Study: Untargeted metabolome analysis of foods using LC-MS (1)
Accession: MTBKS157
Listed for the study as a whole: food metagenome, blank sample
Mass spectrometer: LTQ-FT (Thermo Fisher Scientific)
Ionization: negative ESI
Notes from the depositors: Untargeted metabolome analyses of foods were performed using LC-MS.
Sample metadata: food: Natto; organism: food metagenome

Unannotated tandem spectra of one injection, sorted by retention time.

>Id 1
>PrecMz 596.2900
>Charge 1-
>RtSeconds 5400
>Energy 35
MZ RelativeIntensity
333.126 119
316.137 133
315.120 999
285.255 52
279.329 396
240.997 664
222.993 366

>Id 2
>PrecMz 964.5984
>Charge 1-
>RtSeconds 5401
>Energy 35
MZ RelativeIntensity
947.580 496
946.606 999
929.647 75
928.579 136
623.587 70
622.497 192
452.425 48
339.296 68

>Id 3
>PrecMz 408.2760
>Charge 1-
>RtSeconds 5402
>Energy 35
MZ RelativeIntensity
390.328 744
364.319 247
279.245 999
127.891 201

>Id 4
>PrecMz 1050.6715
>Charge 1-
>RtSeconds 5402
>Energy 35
MZ RelativeIntensity
1034.615 546
1033.618 999
1016.628 75
1015.625 118
710.617 72
709.615 159
708.631 62

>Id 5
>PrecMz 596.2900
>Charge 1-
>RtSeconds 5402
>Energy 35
MZ RelativeIntensity
333.209 121
316.156 74
315.105 999
285.221 43
279.224 348
240.999 651
223.033 293

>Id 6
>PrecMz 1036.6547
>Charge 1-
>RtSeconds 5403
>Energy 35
MZ RelativeIntensity
1018.592 999
1017.591 221
1000.661 95
814.660 45
813.540 97
796.501 81
795.540 172
794.686 67
708.615 45
694.541 112
452.402 59

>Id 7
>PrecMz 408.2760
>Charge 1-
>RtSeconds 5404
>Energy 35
MZ RelativeIntensity
390.299 713
364.371 264
279.309 999
128.009 224

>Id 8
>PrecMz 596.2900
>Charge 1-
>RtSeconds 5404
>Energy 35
MZ RelativeIntensity
415.281 40
333.127 104
316.140 101
315.069 999
280.318 69
279.350 330
240.995 634
222.942 379

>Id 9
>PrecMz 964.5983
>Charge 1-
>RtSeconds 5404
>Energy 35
MZ RelativeIntensity
948.581 330
947.591 999
930.659 49
929.595 133
623.557 137
622.523 74

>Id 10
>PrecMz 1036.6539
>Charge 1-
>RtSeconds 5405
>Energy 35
MZ RelativeIntensity
1018.736 999
1017.770 316
1000.700 102
813.594 74
812.692 42
796.517 86
795.547 132
794.409 76
708.544 44
694.552 113
452.419 64

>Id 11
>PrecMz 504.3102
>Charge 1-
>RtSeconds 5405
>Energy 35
MZ RelativeIntensity
279.271 999

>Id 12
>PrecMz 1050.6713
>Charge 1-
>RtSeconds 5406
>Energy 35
MZ RelativeIntensity
1033.708 999
1032.621 905
1015.653 128
1014.680 120
709.565 139
708.563 207
452.399 61
339.276 57

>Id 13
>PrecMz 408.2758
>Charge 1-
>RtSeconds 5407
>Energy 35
MZ RelativeIntensity
390.312 738
364.419 294
279.263 999
128.030 223

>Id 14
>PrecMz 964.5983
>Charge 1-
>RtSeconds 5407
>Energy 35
MZ RelativeIntensity
948.535 341
947.601 999
930.591 52
929.596 131
623.530 133
622.484 74

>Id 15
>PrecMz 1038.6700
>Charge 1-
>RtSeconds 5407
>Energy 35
MZ RelativeIntensity
1020.645 999
1019.643 322
1002.721 76
696.655 77

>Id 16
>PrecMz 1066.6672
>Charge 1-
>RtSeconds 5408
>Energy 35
MZ RelativeIntensity
1048.636 999
1034.725 704
1034.123 61
1030.588 147
1016.672 257
822.528 41
812.556 140
794.570 205
724.548 41
470.457 47
452.281 51

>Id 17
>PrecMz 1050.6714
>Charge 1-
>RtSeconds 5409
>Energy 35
MZ RelativeIntensity
1032.599 999
1014.608 126
794.525 45
708.560 192
339.347 44

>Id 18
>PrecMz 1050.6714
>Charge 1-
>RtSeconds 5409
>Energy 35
MZ RelativeIntensity
1033.636 999
1032.620 963
1015.615 139
1014.665 115
794.632 47
709.601 146
708.550 227
452.372 77
339.287 68

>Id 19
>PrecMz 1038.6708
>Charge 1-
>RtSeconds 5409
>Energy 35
MZ RelativeIntensity
1020.652 999
1019.849 206
1002.699 69
696.626 70

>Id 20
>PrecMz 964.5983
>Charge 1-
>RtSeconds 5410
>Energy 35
MZ RelativeIntensity
948.670 350
947.623 999
930.594 50
929.584 122
623.563 132
622.578 68

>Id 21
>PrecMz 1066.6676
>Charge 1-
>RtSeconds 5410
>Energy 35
MZ RelativeIntensity
1048.624 999
1034.599 921
1030.737 83
1016.590 320
978.533 41
822.465 43
812.516 167
794.588 218
724.603 51
692.572 56
452.423 45

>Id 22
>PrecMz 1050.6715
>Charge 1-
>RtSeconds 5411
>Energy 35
MZ RelativeIntensity
1032.630 999
1014.744 132
776.579 40
708.550 201
452.343 57
339.300 45

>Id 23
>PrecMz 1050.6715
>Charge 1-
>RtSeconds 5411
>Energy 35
MZ RelativeIntensity
1033.654 999
1032.669 978
1015.756 136
1014.661 131
794.587 46
709.572 144
708.557 219
452.438 60
339.305 67

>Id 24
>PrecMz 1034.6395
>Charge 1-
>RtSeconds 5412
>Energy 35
MZ RelativeIntensity
1017.599 999
1016.604 887
999.663 121
998.647 88
813.631 82
812.542 173
795.497 222
794.511 299
777.603 46
776.485 55
693.641 99
692.531 157
452.319 84
339.302 41

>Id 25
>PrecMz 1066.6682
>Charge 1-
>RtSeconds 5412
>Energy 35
MZ RelativeIntensity
1048.598 938
1034.708 999
1030.698 70
1016.595 294
822.435 53
812.577 179
794.488 220
724.613 47
452.411 60

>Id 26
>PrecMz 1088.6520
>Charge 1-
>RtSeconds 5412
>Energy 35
MZ RelativeIntensity
1070.674 999
1052.598 159
812.471 73
794.565 174
746.541 60
728.531 73

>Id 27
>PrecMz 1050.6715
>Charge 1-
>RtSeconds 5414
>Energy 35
MZ RelativeIntensity
1032.607 999
1014.596 136
708.576 187
452.339 60
339.344 43

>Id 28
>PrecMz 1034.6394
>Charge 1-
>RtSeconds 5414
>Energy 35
MZ RelativeIntensity
1016.541 999
998.715 121
812.466 90
794.485 201
776.476 50
692.521 169
452.359 68

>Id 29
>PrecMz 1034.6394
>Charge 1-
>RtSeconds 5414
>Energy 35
MZ RelativeIntensity
1017.608 920
1016.609 999
999.671 105
998.645 103
813.502 50
812.557 108
795.524 114
794.571 177
776.496 54
693.623 92
692.601 186
452.417 84
339.322 45

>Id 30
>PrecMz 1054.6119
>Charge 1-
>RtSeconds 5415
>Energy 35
MZ RelativeIntensity
1036.635 231
1035.648 134
990.560 999
972.726 142

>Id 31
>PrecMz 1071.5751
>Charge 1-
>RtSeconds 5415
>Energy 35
MZ RelativeIntensity
1053.500 777
1052.604 999
1039.819 248
1038.659 368
1035.755 275
1020.514 196
1009.524 129
826.584 110
820.679 202
794.567 101
729.469 200
728.669 101
453.555 168
355.272 123

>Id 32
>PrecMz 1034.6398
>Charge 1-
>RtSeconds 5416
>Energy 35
MZ RelativeIntensity
1016.562 999
998.676 139
812.562 50
794.529 117
776.656 42
692.524 163
452.455 57

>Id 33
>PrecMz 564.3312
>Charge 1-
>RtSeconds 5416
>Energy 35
MZ RelativeIntensity
504.360 999

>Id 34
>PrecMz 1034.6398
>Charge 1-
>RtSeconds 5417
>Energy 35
MZ RelativeIntensity
1017.594 892
1016.618 999
999.653 120
998.606 112
812.586 57
795.538 72
794.542 109
776.514 41
693.566 102
692.602 181
452.371 78
339.272 52

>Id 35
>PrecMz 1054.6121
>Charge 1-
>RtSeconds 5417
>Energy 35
MZ RelativeIntensity
1039.778 40
1036.737 187
1035.831 129
990.593 999
972.670 156

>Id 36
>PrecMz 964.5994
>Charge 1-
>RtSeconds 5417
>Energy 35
MZ RelativeIntensity
946.569 999
928.690 143
622.558 176
452.447 43
339.350 43

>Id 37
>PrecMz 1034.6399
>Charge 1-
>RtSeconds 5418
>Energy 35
MZ RelativeIntensity
1016.569 999
998.670 128
794.591 75
776.561 47
692.610 186
452.471 61
339.317 45

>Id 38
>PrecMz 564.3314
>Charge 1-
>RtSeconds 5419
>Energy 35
MZ RelativeIntensity
504.351 999

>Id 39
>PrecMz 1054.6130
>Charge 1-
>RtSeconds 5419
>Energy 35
MZ RelativeIntensity
1039.530 55
1036.625 242
1035.765 87
990.695 999
972.602 144

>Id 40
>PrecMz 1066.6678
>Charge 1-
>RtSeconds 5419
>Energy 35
MZ RelativeIntensity
1049.618 669
1048.603 748
1035.611 816
1034.612 999
1031.725 46
1030.652 51
1017.569 344
1016.604 357
822.478 60
813.567 87
812.548 154
795.541 111
794.512 174
452.358 42

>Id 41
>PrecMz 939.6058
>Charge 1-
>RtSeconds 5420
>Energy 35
MZ RelativeIntensity
921.582 999
808.519 393
710.577 178

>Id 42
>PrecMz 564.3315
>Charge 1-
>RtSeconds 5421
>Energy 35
MZ RelativeIntensity
504.348 999

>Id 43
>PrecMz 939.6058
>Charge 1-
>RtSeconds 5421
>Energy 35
MZ RelativeIntensity
921.587 999
808.489 411
710.630 203

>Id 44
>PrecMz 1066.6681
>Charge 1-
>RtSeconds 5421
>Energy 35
MZ RelativeIntensity
1049.706 763
1048.613 566
1035.687 999
1034.633 830
1031.636 40
1017.629 343
1016.575 311
999.515 41
813.625 107
812.543 130
795.588 146
794.495 178
724.558 55
452.386 70

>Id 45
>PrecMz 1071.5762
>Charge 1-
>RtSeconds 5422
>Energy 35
MZ RelativeIntensity
1053.627 832
1052.729 999
1052.082 121
1038.601 322
1034.553 148
1007.760 166
1006.884 108
1004.730 95
986.804 116
903.751 102
815.618 110
799.655 101
766.815 138
729.056 160

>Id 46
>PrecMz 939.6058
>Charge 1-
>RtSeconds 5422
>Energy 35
MZ RelativeIntensity
922.598 585
921.653 999
809.570 209
808.552 500
711.670 90
710.580 195
339.296 43

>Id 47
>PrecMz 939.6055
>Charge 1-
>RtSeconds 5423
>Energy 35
MZ RelativeIntensity
921.590 999
808.487 409
710.523 179

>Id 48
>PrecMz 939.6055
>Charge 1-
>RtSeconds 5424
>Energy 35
MZ RelativeIntensity
922.568 419
921.651 999
809.568 154
808.524 452
711.663 69
710.586 159

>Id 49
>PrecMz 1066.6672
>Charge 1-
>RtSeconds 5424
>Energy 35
MZ RelativeIntensity
1049.619 924
1048.598 699
1035.650 991
1034.590 999
1030.755 48
1017.660 459
1016.594 305
822.463 42
813.555 130
812.564 170
795.486 160
794.495 200
724.440 42
452.415 61

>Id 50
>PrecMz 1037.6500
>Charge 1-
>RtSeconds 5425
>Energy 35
MZ RelativeIntensity
1019.616 442
1018.592 999
1001.683 55
1000.657 101
694.618 99
693.676 70

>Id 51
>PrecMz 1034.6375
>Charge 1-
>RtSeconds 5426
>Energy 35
MZ RelativeIntensity
1018.611 531
1017.617 999
1000.712 67
999.643 116
694.610 56
693.606 137
692.616 72
452.353 44

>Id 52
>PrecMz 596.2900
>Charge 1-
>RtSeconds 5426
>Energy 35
MZ RelativeIntensity
578.482 88
577.534 203
333.115 104
316.080 83
315.094 999
300.303 86
299.267 976
295.315 44
280.331 84
279.273 391
259.072 44
241.078 513
223.049 340

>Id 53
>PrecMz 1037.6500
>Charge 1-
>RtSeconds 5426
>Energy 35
MZ RelativeIntensity
1019.620 669
1018.630 999
1001.665 86
1000.594 111
695.658 47
694.593 105
693.566 72

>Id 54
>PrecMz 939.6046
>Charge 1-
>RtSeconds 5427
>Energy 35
MZ RelativeIntensity
922.592 427
921.610 999
809.527 145
808.526 458
711.556 69
710.638 179

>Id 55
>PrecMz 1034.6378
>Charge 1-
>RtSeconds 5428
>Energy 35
MZ RelativeIntensity
1018.696 524
1017.632 999
1000.636 68
999.672 112
694.575 51
693.623 135
692.590 62

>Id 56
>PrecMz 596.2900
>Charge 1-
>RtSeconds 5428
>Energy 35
MZ RelativeIntensity
578.555 51
577.517 171
333.108 104
316.176 72
315.074 756
300.375 81
299.263 999
280.236 59
279.235 302
240.997 477
223.079 246

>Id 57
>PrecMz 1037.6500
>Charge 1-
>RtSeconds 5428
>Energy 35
MZ RelativeIntensity
1019.746 966
1018.781 999
1018.017 97
1001.664 159
1000.624 95
695.649 72
694.600 147
693.549 81
339.242 42

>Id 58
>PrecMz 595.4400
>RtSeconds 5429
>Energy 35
MZ RelativeIntensity
577.501 216
503.317 40
333.202 108
315.088 725
299.323 999
279.285 305
241.035 402
223.070 238

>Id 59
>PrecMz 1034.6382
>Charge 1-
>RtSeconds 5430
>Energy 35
MZ RelativeIntensity
1018.584 367
1017.608 999
1000.654 53
999.603 107
694.631 41
693.575 116
692.620 57

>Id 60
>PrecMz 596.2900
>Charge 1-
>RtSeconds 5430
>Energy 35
MZ RelativeIntensity
577.583 171
333.174 82
316.040 85
315.102 693
300.369 102
299.284 999
279.313 239
241.038 435
222.962 243
